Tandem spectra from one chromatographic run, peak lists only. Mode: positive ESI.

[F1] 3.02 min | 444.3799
abundant (over 25%): m/z 59.063, 149.022, 391.283
less abundant (5 to 25%): m/z 167.033, 191.070, 209.079, 279.156, 431.380, 444.378
low abundance (up to 5%): m/z 228.199

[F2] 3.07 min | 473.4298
abundant (over 25%): m/z 149.023, 250.176, 284.293, 391.283, 408.307
less abundant (5 to 25%): m/z 59.062, 88.113, 167.033, 191.069, 209.081, 236.160, 266.171, 279.159, 362.297, 406.292, 413.262, 473.429
low abundance (up to 5%): m/z 206.151, 220.164, 248.158, 284.331

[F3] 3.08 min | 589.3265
abundant (over 25%): m/z 59.062, 371.101, 554.258, 589.326
less abundant (5 to 25%): m/z 223.062, 299.062, 355.069, 391.283
low abundance (up to 5%): m/z 285.008, 413.268, 473.357, 554.177

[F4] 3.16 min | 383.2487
abundant (over 25%): m/z 327.288, 345.299
less abundant (5 to 25%): m/z 253.252, 341.235, 359.246, 362.325, 383.254
low abundance (up to 5%): m/z 271.263, 323.223, 329.240

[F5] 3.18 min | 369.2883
abundant (over 25%): m/z 149.024, 369.289
low abundance (up to 5%): m/z 191.069

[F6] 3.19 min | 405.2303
abundant (over 25%): m/z 149.023
less abundant (5 to 25%): m/z 167.034, 279.160, 369.287, 391.283
low abundance (up to 5%): m/z 191.070

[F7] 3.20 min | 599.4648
abundant (over 25%): m/z 413.265, 599.460
less abundant (5 to 25%): m/z 219.174, 220.177, 221.181, 301.140, 341.235, 359.245, 369.286, 391.282
low abundance (up to 5%): m/z 149.021, 279.157, 327.219, 383.285, 401.297, 443.262

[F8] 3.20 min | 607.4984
abundant (over 25%): m/z 413.264, 599.463, 602.354
less abundant (5 to 25%): m/z 166.020, 219.174, 220.178, 221.180, 301.137, 341.234, 359.245, 391.283, 599.404
low abundance (up to 5%): m/z 369.288, 383.285, 384.187, 401.292, 443.336, 602.463, 602.483, 607.490

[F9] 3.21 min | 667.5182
abundant (over 25%): m/z 602.354, 619.334, 619.487, 667.515
less abundant (5 to 25%): m/z 327.217, 339.249, 341.235, 359.245, 413.265, 599.404, 599.462, 607.495
low abundance (up to 5%): m/z 219.173, 345.231, 383.281, 602.477, 625.503

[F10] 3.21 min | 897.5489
abundant (over 25%): m/z 553.252, 602.355, 607.492, 619.488, 667.517
less abundant (5 to 25%): m/z 327.218, 341.236, 345.229, 359.246, 383.282, 401.295, 413.265, 599.458, 619.329, 897.544
low abundance (up to 5%): m/z 339.247, 443.340, 599.404, 727.573

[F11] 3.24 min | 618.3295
abundant (over 25%): m/z 391.283, 618.329
less abundant (5 to 25%): m/z 149.025, 250.176, 367.284, 429.238, 449.337
low abundance (up to 5%): m/z 167.031, 191.071, 192.134, 209.080, 236.160, 243.022, 279.160, 338.235, 356.290, 362.300, 383.284, 389.264, 407.260, 408.305, 408.323, 429.313, 443.333, 449.131, 449.186, 449.287, 449.312

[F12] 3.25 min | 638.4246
abundant (over 25%): m/z 59.062, 618.329, 638.428
less abundant (5 to 25%): m/z 367.284, 391.285, 429.240, 449.335, 618.478
low abundance (up to 5%): m/z 356.292, 408.307, 621.307

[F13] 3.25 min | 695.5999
abundant (over 25%): m/z 351.307, 618.329, 638.427
less abundant (5 to 25%): m/z 367.282, 391.284, 449.334, 618.475, 695.596
low abundance (up to 5%): m/z 429.237, 635.452, 638.311, 638.540

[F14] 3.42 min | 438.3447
abundant (over 25%): m/z 149.022, 219.056, 237.066, 239.148, 279.095, 317.286, 334.310, 393.289
less abundant (5 to 25%): m/z 133.086, 149.035, 149.131, 150.025, 151.030, 173.057, 177.010, 177.041, 195.016, 195.054, 209.079, 219.090, 237.100, 277.094, 279.154, 279.180, 279.228, 392.298, 421.349, 438.347

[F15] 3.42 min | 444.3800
abundant (over 25%): m/z 59.062, 219.054, 279.095, 317.281, 334.312, 438.348, 444.378
less abundant (5 to 25%): m/z 149.021, 150.025, 151.027, 177.046, 209.081, 219.092, 237.062, 237.099, 239.148, 277.094, 279.156, 299.272, 334.232, 392.283, 393.289, 399.253, 403.346, 415.306, 421.354, 438.193, 438.375

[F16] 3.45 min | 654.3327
abundant (over 25%): m/z 637.318
less abundant (5 to 25%): m/z 413.265, 425.323, 581.278, 654.337
low abundance (up to 5%): m/z 552.401

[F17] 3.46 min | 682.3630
abundant (over 25%): m/z 637.319, 659.292, 682.367
less abundant (5 to 25%): m/z 581.276, 654.334
low abundance (up to 5%): m/z 413.266

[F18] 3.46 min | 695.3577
abundant (over 25%): m/z 637.325, 682.363
less abundant (5 to 25%): m/z 581.273, 654.329, 659.289, 659.322, 695.357
low abundance (up to 5%): m/z 59.061, 353.188

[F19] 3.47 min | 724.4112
abundant (over 25%): m/z 637.323, 659.302, 682.367, 695.358
less abundant (5 to 25%): m/z 88.113, 581.275, 654.334, 695.399, 724.410
low abundance (up to 5%): m/z 353.188, 413.275, 654.359

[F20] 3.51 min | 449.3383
abundant (over 25%): m/z 59.062, 149.023, 391.283, 436.341
less abundant (5 to 25%): m/z 167.033, 191.069, 209.080, 279.158, 385.333, 449.337
low abundance (up to 5%): m/z 284.295

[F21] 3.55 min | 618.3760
abundant (over 25%): m/z 391.283, 478.387, 618.377
less abundant (5 to 25%): m/z 88.112, 149.023, 167.029, 191.070, 209.081, 279.157, 307.111, 363.169, 419.235, 475.292, 492.400
low abundance (up to 5%): m/z 391.309, 419.215, 429.103, 492.366

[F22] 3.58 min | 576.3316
abundant (over 25%): m/z 119.085, 149.022, 150.026, 393.291, 531.271, 576.329
less abundant (5 to 25%): m/z 133.064, 151.027, 167.032, 168.036, 169.037, 209.081, 263.127, 327.253, 355.248, 397.197, 541.410
low abundance (up to 5%): m/z 191.068, 192.073, 210.085, 235.147, 243.101, 261.111, 307.115, 348.333, 411.177, 559.476

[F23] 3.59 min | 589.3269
abundant (over 25%): m/z 355.247, 531.272, 576.329, 589.325
less abundant (5 to 25%): m/z 59.062, 263.125, 307.116, 327.252, 393.291, 397.198, 411.179, 559.467, 576.422, 576.475
low abundance (up to 5%): m/z 133.064, 261.112, 279.228, 541.407, 541.458, 559.288

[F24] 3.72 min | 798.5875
abundant (over 25%): m/z 149.022, 381.297, 391.284
less abundant (5 to 25%): m/z 167.033, 279.159, 341.235, 341.304, 423.343, 457.281, 798.583
low abundance (up to 5%): m/z 359.245, 359.317, 383.283, 397.294

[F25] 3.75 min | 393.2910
abundant (over 25%): m/z 298.309
less abundant (5 to 25%): m/z 149.023, 150.026, 151.028, 393.291

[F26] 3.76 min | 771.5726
abundant (over 25%): m/z 298.308, 413.265
less abundant (5 to 25%): m/z 279.232, 393.292, 559.471, 576.495, 771.571
low abundance (up to 5%): m/z 531.274, 576.416

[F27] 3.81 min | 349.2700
abundant (over 25%): m/z 349.270
low abundance (up to 5%): m/z 59.062, 149.020

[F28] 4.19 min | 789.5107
abundant (over 25%): m/z 782.410, 782.566, 789.514
low abundance (up to 5%): m/z 184.072

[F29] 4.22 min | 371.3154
abundant (over 25%): m/z 129.054, 147.064, 259.191, 326.342, 371.312
less abundant (5 to 25%): m/z 55.057, 57.073, 59.063, 71.085, 101.062, 111.044, 171.099, 241.175, 354.347
low abundance (up to 5%): m/z 83.048, 143.069, 162.933, 189.105, 256.263

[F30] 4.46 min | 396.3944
abundant (over 25%): m/z 59.062, 360.323
less abundant (5 to 25%): m/z 338.340, 396.393

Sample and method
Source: Homo sapiens
Study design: Human plasma lipidomics after dietary interventions: a saturated versus monounsaturated fat diet for 4 weeks, or overfeeding for 2 weeks. Runs are mostly individual plasma samples plus reference pooled samples.
Sample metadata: material: plasma
Study: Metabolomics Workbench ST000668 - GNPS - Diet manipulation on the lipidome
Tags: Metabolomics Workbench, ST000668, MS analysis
